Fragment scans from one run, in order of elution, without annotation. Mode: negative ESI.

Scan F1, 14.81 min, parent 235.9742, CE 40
# Major [50-100%]
59.0140
# Minor [0-15%]
191.9850 235.9738 208.9512 60.0174

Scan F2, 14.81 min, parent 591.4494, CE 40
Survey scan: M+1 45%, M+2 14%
# Major [50-100%]
255.2337
# Minor [0-15%]
302.2877 255.1694

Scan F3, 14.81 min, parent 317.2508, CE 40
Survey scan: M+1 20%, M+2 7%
# Major [50-100%]
116.9289 317.2491
# Moderate [15-50%]
302.2885 161.9265 221.0541

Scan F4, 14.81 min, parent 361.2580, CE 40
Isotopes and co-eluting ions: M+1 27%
# Major [50-100%]
105.0175 255.2338
# Minor [0-15%]
302.3063 104.0209 302.2732 256.2374 73.0685

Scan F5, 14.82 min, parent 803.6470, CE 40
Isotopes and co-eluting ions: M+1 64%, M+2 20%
# Major [50-100%]
255.2339
# Minor [0-15%]
547.4061 302.3022 255.2020 303.1820 255.3005 78.9594 460.1018

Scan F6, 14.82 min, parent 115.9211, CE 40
# Major [50-100%]
115.9210
# Moderate [15-50%]
99.9261
# Minor [0-15%]
100.9262

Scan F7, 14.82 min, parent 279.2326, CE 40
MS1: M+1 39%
# Major [50-100%]
279.2337
# Minor [0-15%]
133.0093 75.0666 57.9365 165.1843

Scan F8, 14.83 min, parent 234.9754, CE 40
# Major [50-100%]
59.0141
# Minor [0-15%]
207.9528 148.9393 234.9769 190.9854 191.9845 103.0019 199.8526

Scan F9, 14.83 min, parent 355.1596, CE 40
# Major [50-100%]
116.9289 355.1591 99.9262
# Moderate [15-50%]
115.9211
# Minor [0-15%]
77.0218 302.2841 255.2299 100.9340 311.1705 69.9189 116.0326 84.9390

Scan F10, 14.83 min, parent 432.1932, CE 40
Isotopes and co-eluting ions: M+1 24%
# Major [50-100%]
432.1943 255.2337 59.0141
# Moderate [15-50%]
256.2383
# Minor [0-15%]
302.2901 176.0198 388.2027 424.2035 110.8833

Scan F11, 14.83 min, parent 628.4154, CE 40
# Major [50-100%]
628.4146 255.2339
# Moderate [15-50%]
302.2957 59.0141
# Minor [0-15%]
256.2383 383.1579 116.9214 382.1631 78.9593 384.1601 320.8157 601.2283 224.8165 597.2890

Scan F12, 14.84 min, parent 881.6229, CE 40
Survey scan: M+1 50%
# Major [50-100%]
381.1600 625.3837
# Moderate [15-50%]
363.1498
# Minor [0-15%]
365.1287 302.2792 255.2341 210.9563 78.9595 625.2752 625.4995 371.0381 763.7064 88.8837 280.2420

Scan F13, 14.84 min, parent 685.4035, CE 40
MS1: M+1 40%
# Major [50-100%]
381.1604
# Moderate [15-50%]
625.3842 363.1523 302.2967
# Minor [0-15%]
152.9966 423.1161 441.1245 365.1281 662.4769 459.1378 78.9593 203.2028 571.7344 78.9180

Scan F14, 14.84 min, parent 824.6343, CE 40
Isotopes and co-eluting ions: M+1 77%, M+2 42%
# Major [50-100%]
255.2338 824.6351
# Minor [0-15%]
256.2363 480.3091 78.9594 255.2645 152.9967 116.8757 184.8643 127.1238 234.8974

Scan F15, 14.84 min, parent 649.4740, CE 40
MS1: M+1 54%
# Major [50-100%]
255.2338
# Minor [0-15%]
302.2868 393.2321 101.1337 286.9976 86.8629

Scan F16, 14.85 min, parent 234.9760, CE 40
# Major [50-100%]
59.0140
# Minor [0-15%]
207.9524 148.9395 234.9772 191.9849 190.9871 89.9260 134.8952

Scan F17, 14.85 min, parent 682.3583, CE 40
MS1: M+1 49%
# Major [50-100%]
152.9964 78.9592 437.2700
# Moderate [15-50%]
283.2653 682.3538
# Minor [0-15%]
466.8109 255.2333 172.9511 133.8984 97.0144 232.8942 395.3634 55.9115 69.9643

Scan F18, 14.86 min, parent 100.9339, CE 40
# Major [50-100%]
99.9262
# Moderate [15-50%]
100.9339 101.0612 100.9262

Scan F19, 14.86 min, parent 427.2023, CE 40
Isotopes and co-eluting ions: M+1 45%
# Major [50-100%]
182.9790 168.9638
# Moderate [15-50%]
427.2007 395.1750
# Minor [0-15%]
154.9481 363.1474 379.1442 149.1152 260.0201 113.0057 200.9904

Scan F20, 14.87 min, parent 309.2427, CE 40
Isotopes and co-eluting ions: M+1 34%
# Major [50-100%]
255.2337
# Minor [0-15%]
295.2263 309.2415 255.2647 256.2360 52.9115 184.9923 172.8883 108.1097

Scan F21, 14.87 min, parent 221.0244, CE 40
# Major [50-100%]
221.0237
# Minor [0-15%]
89.0025 208.9745 70.9586 110.8697 158.1618

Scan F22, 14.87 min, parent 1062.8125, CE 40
# Major [50-100%]
255.2338 792.5577 303.2336
# Moderate [15-50%]
281.2484 115.9213 302.2793 78.9594
# Minor [0-15%]
430.4220 567.0403 328.1430 574.1298 342.1261 389.1309 602.5269

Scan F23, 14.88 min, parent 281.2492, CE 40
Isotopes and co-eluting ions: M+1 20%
# Major [50-100%]
281.2491
# Minor [0-15%]
281.1730 281.3481

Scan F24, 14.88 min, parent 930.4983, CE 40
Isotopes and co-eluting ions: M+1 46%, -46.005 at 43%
# Major [50-100%]
78.9593 152.9966 283.2643
# Moderate [15-50%]
302.2741 843.4614 302.3151 437.2650
# Minor [0-15%]
632.5741 102.1341 145.8968 70.0813 69.0410

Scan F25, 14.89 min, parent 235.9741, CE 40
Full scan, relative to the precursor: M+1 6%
# Major [50-100%]
59.0140
# Minor [0-15%]
191.9844 235.9740 208.9518 60.0174

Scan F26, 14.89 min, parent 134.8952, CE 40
# Major [50-100%]
134.8951
# Minor [0-15%]
99.9262 120.9774 59.0131

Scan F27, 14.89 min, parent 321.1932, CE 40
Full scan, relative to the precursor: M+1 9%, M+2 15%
# Major [50-100%]
321.1926
# Moderate [15-50%]
76.9703 303.1825
# Minor [0-15%]
150.9897 94.9810 305.1604 287.1514 134.9939 74.9908 152.9678 149.0104 247.0544 93.0012 302.2710

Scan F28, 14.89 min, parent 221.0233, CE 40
# Major [50-100%]
221.0237
# Minor [0-15%]
89.0023 56.3479 75.4361 61.1510 73.3657 59.4177 70.8644 72.4786

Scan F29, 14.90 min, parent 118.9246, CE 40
# Major [50-100%]
118.9247
# Minor [0-15%]
101.9246 99.9258 102.9295

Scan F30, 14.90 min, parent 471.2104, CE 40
# Major [50-100%]
226.9873 381.1602 208.9768
# Moderate [15-50%]
210.9560 363.1480 471.2097
# Minor [0-15%]
212.9356 104.9082 455.1761 463.5352 308.9099 68.0071

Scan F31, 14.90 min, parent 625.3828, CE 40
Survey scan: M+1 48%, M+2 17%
# Major [50-100%]
381.1602
# Moderate [15-50%]
363.1500 625.3823
# Minor [0-15%]
365.1276 210.9568 302.3028 212.9339 609.3515 207.9692 347.1157 381.2012 607.3644 154.9477 497.2265

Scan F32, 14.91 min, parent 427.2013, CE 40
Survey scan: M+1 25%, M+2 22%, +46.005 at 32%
# Major [50-100%]
182.9790 168.9632
# Moderate [15-50%]
427.2012 395.1747 154.9476
# Minor [0-15%]
411.1701 363.1491 379.1444 380.9733

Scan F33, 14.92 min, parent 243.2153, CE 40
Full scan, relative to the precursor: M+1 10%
# Major [50-100%]
243.2155
# Moderate [15-50%]
142.9254
# Minor [0-15%]
227.1850 141.9291 238.7909

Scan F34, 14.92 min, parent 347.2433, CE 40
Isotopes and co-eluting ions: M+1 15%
# Major [50-100%]
59.0138 302.2935 223.6433
# Moderate [15-50%]
55.0823 69.5770 56.6832 122.3128 69.5815

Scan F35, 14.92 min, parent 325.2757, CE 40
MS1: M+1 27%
# Major [50-100%]
59.0141 325.2733
# Moderate [15-50%]
302.3046
# Minor [0-15%]
237.8271 224.8890

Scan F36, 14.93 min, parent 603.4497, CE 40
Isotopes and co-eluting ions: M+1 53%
# Major [50-100%]
281.2495
# Minor [0-15%]
78.9592 450.7371 59.0135

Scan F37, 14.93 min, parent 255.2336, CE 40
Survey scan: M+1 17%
# Major [50-100%]
255.2337
# Minor [0-15%]
255.1686 255.3187

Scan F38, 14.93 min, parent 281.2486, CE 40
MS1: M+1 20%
# Major [50-100%]
281.2493
# Minor [0-15%]
70.3116

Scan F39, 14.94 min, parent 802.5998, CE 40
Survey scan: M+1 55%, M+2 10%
# Major [50-100%]
281.2494 506.3258
# Minor [0-15%]
78.9593 224.0702 152.9962 168.0437 281.3228

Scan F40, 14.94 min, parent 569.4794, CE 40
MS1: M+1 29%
# Major [50-100%]
281.2487
# Moderate [15-50%]
302.2953 152.9966
# Minor [0-15%]
78.9595 209.0856 117.0040 124.8524

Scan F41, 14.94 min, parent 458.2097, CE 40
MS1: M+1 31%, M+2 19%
# Major [50-100%]
458.2099 281.2493 59.0140
# Moderate [15-50%]
282.2528
# Minor [0-15%]
176.0202 302.3037 414.2207 302.2700 96.1073

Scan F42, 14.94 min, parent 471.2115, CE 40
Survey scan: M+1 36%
# Major [50-100%]
226.9875 381.1604 208.9770
# Moderate [15-50%]
363.1497 210.9562 471.2142
# Minor [0-15%]
212.9358 365.1276 455.1833 437.1774

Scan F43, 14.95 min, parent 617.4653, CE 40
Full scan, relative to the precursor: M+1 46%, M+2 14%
# Major [50-100%]
281.2493
# Minor [0-15%]
281.1739

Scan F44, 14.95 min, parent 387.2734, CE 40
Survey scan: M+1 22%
# Major [50-100%]
105.0175 281.2492
# Minor [0-15%]
116.9288 282.2531 302.2950 104.0212

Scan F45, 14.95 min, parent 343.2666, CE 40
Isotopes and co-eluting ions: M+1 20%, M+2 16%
# Major [50-100%]
99.9261 177.9037 302.2951
# Moderate [15-50%]
115.9212 176.8949 315.8254 175.9255 73.9999

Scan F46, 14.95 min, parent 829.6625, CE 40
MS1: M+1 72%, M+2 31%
# Major [50-100%]
281.2495
# Minor [0-15%]
547.4005 303.1826 302.2739 302.3141 281.2874 281.3246 78.9593 282.2541 677.1446

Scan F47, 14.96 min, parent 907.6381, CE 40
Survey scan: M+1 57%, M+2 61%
# Major [50-100%]
381.1602 625.3821
# Moderate [15-50%]
363.1501
# Minor [0-15%]
281.2498 365.1283 115.9210 625.2766 78.9592 210.9571 137.0033 105.0422 220.9164 111.9565

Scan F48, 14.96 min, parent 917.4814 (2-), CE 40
# Major [50-100%]
917.4816
# Moderate [15-50%]
290.0885
# Minor [0-15%]
1544.8763 1545.8679 142.0512 283.2638 126.0566 1546.8671 291.0929 138.0562 154.0515 150.0561 308.2974 152.9959

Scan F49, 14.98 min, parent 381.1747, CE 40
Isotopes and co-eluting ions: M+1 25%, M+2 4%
# Major [50-100%]
116.9289 381.1748 99.9261
# Moderate [15-50%]
115.9211
# Minor [0-15%]
59.0141 100.9340 363.1491 117.9290 369.1762 116.9500 351.1636 337.1837 321.1931

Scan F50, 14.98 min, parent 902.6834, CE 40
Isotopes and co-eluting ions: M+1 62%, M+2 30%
# Major [50-100%]
902.6835 281.2495
# Moderate [15-50%]
282.2548 78.9592
# Minor [0-15%]
302.2885 283.2660 457.5278 621.9410 152.9018

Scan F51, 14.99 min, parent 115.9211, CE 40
# Major [50-100%]
115.9210
# Moderate [15-50%]
99.9261
# Minor [0-15%]
100.9264

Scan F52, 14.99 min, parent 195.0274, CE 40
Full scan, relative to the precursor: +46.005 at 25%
# Major [50-100%]
131.0146 132.0134
# Moderate [15-50%]
177.0177 175.0234 176.0205 133.0097 178.0150
# Minor [0-15%]
96.9610 103.9103 65.0019

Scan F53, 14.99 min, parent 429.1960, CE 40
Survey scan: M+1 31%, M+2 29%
# Major [50-100%]
115.9210
# Minor [0-15%]
116.9290 429.1956 100.9339 172.9551 99.9261 281.2494 115.9415 381.1735 132.9239 355.1608

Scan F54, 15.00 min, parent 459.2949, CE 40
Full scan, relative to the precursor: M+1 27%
# Major [50-100%]
459.2952
# Moderate [15-50%]
373.1855 177.0167
# Minor [0-15%]
281.2495 359.1682 302.2930 59.0141 176.0207 406.1821 51.0331 282.2530 255.2329 214.9134 350.6505

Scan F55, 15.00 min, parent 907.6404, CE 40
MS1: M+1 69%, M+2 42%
# Major [50-100%]
381.1601 625.3824
# Moderate [15-50%]
363.1490
# Minor [0-15%]
365.1283 281.2496 302.2956 210.9563 381.1041 78.9594 352.2354

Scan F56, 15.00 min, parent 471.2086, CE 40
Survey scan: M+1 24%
# Major [50-100%]
226.9871 381.1600 208.9771
# Moderate [15-50%]
210.9564 363.1494
# Minor [0-15%]
212.9363 142.9253 451.2162 365.1285 453.2022 455.1785 302.2810 255.2338 80.9619

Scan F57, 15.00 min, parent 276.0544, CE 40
# Major [50-100%]
131.0139 130.0176
# Moderate [15-50%]
276.0547 144.0337 145.0298 232.0469
# Minor [0-15%]
132.0135 258.0452 172.9425 243.8534 202.0965 188.7734

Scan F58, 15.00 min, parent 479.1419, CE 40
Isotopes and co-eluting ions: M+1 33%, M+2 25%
# Major [50-100%]
479.1388 116.9289 435.1325
# Moderate [15-50%]
281.2495 96.9603 282.2517 331.2648 99.9262 420.1068 78.9590 316.7828 81.0090 237.8697 438.7872

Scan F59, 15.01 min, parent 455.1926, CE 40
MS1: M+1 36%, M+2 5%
# Major [50-100%]
455.1927 99.9262
# Moderate [15-50%]
126.9305 115.9211
# Minor [0-15%]
158.9205 116.9291 142.9254 302.2955 59.0140 200.9682 143.9329 198.9528 100.9265 172.9547

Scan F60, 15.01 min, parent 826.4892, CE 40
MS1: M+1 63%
# Major [50-100%]
826.4828 78.9593 255.2336
# Moderate [15-50%]
440.7339 155.8277 74.0662

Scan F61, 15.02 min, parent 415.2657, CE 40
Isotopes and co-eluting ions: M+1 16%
# Major [50-100%]
133.0097 281.2495
# Minor [0-15%]
132.0134 282.2540 302.3071 58.9946 170.9607 168.9631 169.9631 134.0090 343.3012 156.9423 283.8754 70.9632

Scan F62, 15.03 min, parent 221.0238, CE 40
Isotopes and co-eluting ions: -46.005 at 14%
# Major [50-100%]
221.0237
# Minor [0-15%]
89.0026 87.0067 177.0170 203.0142 88.0059 178.0151 133.0089 201.0186

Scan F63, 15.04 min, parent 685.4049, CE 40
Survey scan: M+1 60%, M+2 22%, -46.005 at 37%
# Major [50-100%]
381.1597 625.3829
# Moderate [15-50%]
363.1521
# Minor [0-15%]
210.9572 423.1150 331.2668 441.1275 302.3063 459.1349 302.2720 401.7433 208.8231 229.9179 443.0882

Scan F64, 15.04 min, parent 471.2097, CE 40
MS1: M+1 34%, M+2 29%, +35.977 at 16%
# Major [50-100%]
226.9874 381.1602 208.9770
# Moderate [15-50%]
210.9563 363.1491 471.2161
# Minor [0-15%]
455.1790 365.1293 212.9366 142.9256 302.2782 302.3116 244.9978 451.2171

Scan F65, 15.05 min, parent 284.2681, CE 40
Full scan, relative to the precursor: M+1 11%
# Major [50-100%]
284.2679
# Minor [0-15%]
198.9672 79.0439 72.9928

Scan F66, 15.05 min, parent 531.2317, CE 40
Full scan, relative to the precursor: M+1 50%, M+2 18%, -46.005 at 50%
# Major [50-100%]
302.2951 226.9877 471.2091 381.1581 175.0211
# Moderate [15-50%]
383.1079 210.9557 149.1214 134.9091 71.0976

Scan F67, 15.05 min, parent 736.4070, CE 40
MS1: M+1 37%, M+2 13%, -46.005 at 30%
# Major [50-100%]
283.2649 78.9593 152.9967
# Moderate [15-50%]
617.3483 649.3716 419.2564 736.4047 135.0825
# Minor [0-15%]
418.4709 302.2948 109.0666 63.9975 606.9356 156.0897

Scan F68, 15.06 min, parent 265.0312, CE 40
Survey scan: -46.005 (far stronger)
# Major [50-100%]
133.0096
# Moderate [15-50%]
96.9604 131.0143 265.0309 221.0248
# Minor [0-15%]
134.0091 247.0201 132.0134 165.1645 242.1138 94.9172

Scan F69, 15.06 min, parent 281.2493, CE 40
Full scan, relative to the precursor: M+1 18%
# Major [50-100%]
281.2486
# Minor [0-15%]
58.0298

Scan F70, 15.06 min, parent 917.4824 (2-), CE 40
# Major [50-100%]
917.4833
# Moderate [15-50%]
290.0892 1544.8834
# Minor [0-15%]
1545.8795 302.3074 142.0510 154.0515 126.0560 283.2661 152.9960 308.2962 138.0564 212.1678 875.1418

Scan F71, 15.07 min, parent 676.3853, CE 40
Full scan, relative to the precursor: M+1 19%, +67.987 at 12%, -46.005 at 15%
# Major [50-100%]
283.2649 169.0877 78.9592 632.3912 302.2817
# Moderate [15-50%]
251.2819 152.9963

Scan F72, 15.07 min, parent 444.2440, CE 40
# Major [50-100%]
444.2401
# Moderate [15-50%]
302.3040
# Minor [0-15%]
94.8735 232.9992 166.9447 52.0647

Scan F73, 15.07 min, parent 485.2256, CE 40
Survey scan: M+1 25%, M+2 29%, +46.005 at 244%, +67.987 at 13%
# Major [50-100%]
208.9770 395.1759 241.0030
# Moderate [15-50%]
485.2247 302.2907 363.1491 224.9711 98.8962 115.9215 343.3508 83.9148
# Minor [0-15%]
101.0626 71.9128 125.1540

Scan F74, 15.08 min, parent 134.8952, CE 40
# Major [50-100%]
134.8950
# Minor [0-15%]
99.9262 117.9194

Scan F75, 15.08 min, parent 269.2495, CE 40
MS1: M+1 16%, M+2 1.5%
# Major [50-100%]
269.2494
# Minor [0-15%]
67.3115

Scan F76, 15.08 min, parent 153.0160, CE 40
# Major [50-100%]
133.0097
# Moderate [15-50%]
153.0161
# Minor [0-15%]
78.9593 89.0025 87.0070 132.9817

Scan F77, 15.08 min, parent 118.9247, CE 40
# Major [50-100%]
118.9247
# Minor [0-15%]
101.9243 99.9261 102.9301 101.9307

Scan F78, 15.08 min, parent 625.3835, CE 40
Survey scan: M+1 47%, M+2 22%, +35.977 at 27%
# Major [50-100%]
381.1601
# Moderate [15-50%]
363.1497 625.3834
# Minor [0-15%]
365.1306 210.9565 609.3457 302.2829 607.3690 78.9589 212.9349 220.9759 231.1860

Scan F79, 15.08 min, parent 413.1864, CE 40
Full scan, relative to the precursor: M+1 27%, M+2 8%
# Major [50-100%]
168.9635
# Moderate [15-50%]
154.9480
# Minor [0-15%]
413.1855 186.9741 302.3035 381.1606 397.1530 302.2673 395.1746 363.1480 154.1948

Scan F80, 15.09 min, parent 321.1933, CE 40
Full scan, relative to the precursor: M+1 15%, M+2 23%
# Major [50-100%]
321.1928
# Moderate [15-50%]
303.1826 76.9703
# Minor [0-15%]
302.2975 150.9893 94.9808 287.1515 305.1612 74.9908 163.2061

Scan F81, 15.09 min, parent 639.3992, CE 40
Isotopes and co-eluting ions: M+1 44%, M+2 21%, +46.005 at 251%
# Major [50-100%]
395.1756
# Moderate [15-50%]
363.1490 639.3989
# Minor [0-15%]
224.9711 379.1436 101.1320 422.4178 356.8373 78.9594

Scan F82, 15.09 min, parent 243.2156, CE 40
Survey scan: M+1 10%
# Major [50-100%]
243.2156
# Moderate [15-50%]
142.9252 141.9288
# Minor [0-15%]
227.1847 140.9310 149.1254 136.0910

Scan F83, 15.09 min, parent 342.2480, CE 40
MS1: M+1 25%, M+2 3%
# Major [50-100%]
302.3074 302.2750 177.9040 108.8874 164.9040

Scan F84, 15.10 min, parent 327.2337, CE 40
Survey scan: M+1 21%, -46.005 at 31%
# Major [50-100%]
302.2822 327.2309
# Moderate [15-50%]
132.5244 175.4768 54.3510 110.2144 64.1804

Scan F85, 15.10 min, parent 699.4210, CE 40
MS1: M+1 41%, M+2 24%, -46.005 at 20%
# Major [50-100%]
395.1760 639.3930 455.1398
# Moderate [15-50%]
252.0401 490.9654 152.9966 78.9594 128.0502 363.1506

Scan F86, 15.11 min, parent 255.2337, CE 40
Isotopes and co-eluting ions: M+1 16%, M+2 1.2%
# Major [50-100%]
255.2337
# Minor [0-15%]
255.3014

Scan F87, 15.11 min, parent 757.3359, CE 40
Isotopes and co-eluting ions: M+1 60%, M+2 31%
# Major [50-100%]
115.9212 130.9441
# Moderate [15-50%]
302.2939
# Minor [0-15%]
309.2784 275.9308 209.0376 524.3843 245.1926 248.2761

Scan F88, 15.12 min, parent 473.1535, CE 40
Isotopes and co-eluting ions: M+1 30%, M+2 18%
# Major [50-100%]
473.1521
# Moderate [15-50%]
383.1599 228.9298 228.9857
# Minor [0-15%]
455.1409 423.1149 270.9232 302.2980 212.9548 227.9879 366.3301 319.0407 210.9752 53.9721

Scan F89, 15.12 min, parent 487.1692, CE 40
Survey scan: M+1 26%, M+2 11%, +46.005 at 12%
# Major [50-100%]
487.1682
# Moderate [15-50%]
455.1443 242.9467
# Minor [0-15%]
420.3412 242.9990 137.1251 66.9191 101.9322 173.0496 88.9826

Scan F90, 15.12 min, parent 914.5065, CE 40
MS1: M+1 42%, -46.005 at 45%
# Major [50-100%]
78.9591 283.2648
# Moderate [15-50%]
827.4628 152.9960 302.2937
# Minor [0-15%]
437.2737 727.9836 159.9184 81.9876 103.0843

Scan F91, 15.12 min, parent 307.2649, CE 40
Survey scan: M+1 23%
# Major [50-100%]
307.2646
# Minor [0-15%]
302.2961

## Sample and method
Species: Mus musculus
Instrument: Thermo Q Exactive HF hybrid Orbitrap
Study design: Metabolomics of the anterior cingulate cortex of two autism mouse models (Shank3b knockout and FMR1 knockout) compared with their wild-type controls. The design has four mice per genotype plus pooled QC runs.
This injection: material: anterior cingulate cortex; strain: C57 (wild-type control for Shank3b); genotype: wild type; treatment: WT; chromatography: Reversed phase; Thermo Hypersil GOLD aQ (100 x 2.1mm,1.9um)
Study: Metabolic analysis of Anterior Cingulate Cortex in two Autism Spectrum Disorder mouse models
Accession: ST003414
